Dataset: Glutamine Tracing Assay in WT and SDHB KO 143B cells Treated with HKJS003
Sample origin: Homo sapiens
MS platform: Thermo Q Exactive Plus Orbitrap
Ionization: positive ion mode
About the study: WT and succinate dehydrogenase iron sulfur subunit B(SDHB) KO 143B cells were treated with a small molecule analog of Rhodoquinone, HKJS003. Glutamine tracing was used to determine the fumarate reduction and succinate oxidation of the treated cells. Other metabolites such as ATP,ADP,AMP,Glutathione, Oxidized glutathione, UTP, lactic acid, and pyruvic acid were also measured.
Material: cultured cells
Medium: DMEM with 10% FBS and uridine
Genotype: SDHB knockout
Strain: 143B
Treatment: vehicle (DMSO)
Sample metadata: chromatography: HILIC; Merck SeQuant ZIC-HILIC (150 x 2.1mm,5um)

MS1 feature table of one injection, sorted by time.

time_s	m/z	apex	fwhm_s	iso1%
624	335.090	9.3e4	29	-
624	291.082	7.0e4	13	-
624	380.858	6.6e4	23	-
624	243.074	5.9e4	17	-
624	618.199	4.7e4	19	-
624	259.957	4.3e4	38	-
624	442.147	3.9e4	9	-
624	870.308	3.3e4	13	-
625	617.823	5.4e4	19	-
625	240.925	4.9e4	36	-
625	263.087	4.6e4	9	-
625	134.045	4.6e4	10	-
627	336.140	1.1e5	12	29
627	278.910	7.8e4	25	-
627	290.146	6.2e4	15	-
627	237.955	6.2e4	78	-
627	379.916	5.7e4	22	-
627	313.064	5.2e4	7	-
627	222.112	4.2e4	31	-
627	414.884	3.4e4	6	-
628	262.907	1.6e5	25	-
628	158.986	8.0e4	45	-
628	746.099	7.7e4	12	-
628	560.471	4.8e4	65	-
628	132.056	4.3e4	106	-
628	322.874	3.2e4	16	-
628	377.229	3.1e4	16	-
628	123.117	2.7e4	9	-
630	142.948	4.2e5	28	-
630	300.892	9.4e4	28	-
630	158.922	5.7e4	38	-
630	708.511	3.3e4	31	-
630	184.133	3.1e4	15	-
630	180.904	2.7e4	15	-
631	156.991	1.9e5	45	-
631	536.374	3.7e4	22	-
631	180.138	3.4e4	38	-
631	112.051	3.2e4	32	-
631	192.102	3.1e4	23	-
631	234.185	3.1e4	32	-
631	163.123	2.9e4	13	-
631	83.050	2.5e4	13	-
633	220.925	9.3e4	23	-
633	650.148	5.9e4	20	-
633	145.097	4.3e4	122	-
633	278.881	3.7e4	19	-
633	168.978	3.1e4	20	-
634	484.277	1.5e5	16	22
634	234.077	1.3e5	31	-
634	645.131	4.5e4	15	-
634	382.866	3.6e4	16	-
634	400.244	3.0e4	23	-
634	143.040	3.0e4	12	-
634	129.055	2.9e4	16	-
636	183.975	1.2e5	29	-
636	164.930	1.1e5	25	-
636	340.081	7.1e4	12	-
636	336.087	5.7e4	44	-
636	651.145	4.5e4	15	-
636	216.160	3.9e4	36	-
636	227.201	3.5e4	28	-
636	197.154	3.4e4	15	-
636	107.071	3.2e4	20	-
637	330.073	1.3e5	39	-
637	159.076	3.5e4	16	-
637	163.075	2.9e4	25	-
639	238.038	1.4e5	10	-
639	394.017	4.2e4	16	-
639	138.103	3.9e4	47	-
639	312.105	2.6e4	17	-
640	128.954	6.9e4	23	-
640	201.973	5.3e4	26	-
640	107.079	3.9e4	13	-
640	617.948	3.8e4	6	-
640	204.008	3.1e4	6	-
640	300.202	2.7e4	15	-
640	89.073	2.3e4	15	-
641	420.332	4.5e4	25	-
641	140.986	3.5e4	48	-
643	74.095	1.3e5	47	-
643	129.139	6.0e4	33	-
643	74.101	4.7e4	12	-
643	158.081	3.6e4	26	-
643	127.123	3.5e4	23	-
643	84.064	2.9e4	15	-
643	137.082	2.9e4	28	-
643	184.133	2.6e4	9	-
643	169.097	2.5e4	15	-
644	205.155	1.5e5	13	-
644	146.165	1.4e5	38	-
644	225.173	9.5e4	29	-
644	444.032	4.9e4	36	-
644	158.137	3.9e4	57	-
644	210.113	3.7e4	10	-
644	399.145	3.4e4	52	-
644	870.308	3.3e4	7	-
646	277.103	1.8e5	12	-
646	635.142	1.1e5	12	65
646	288.134	6.3e4	12	-
646	645.175	5.2e4	9	-
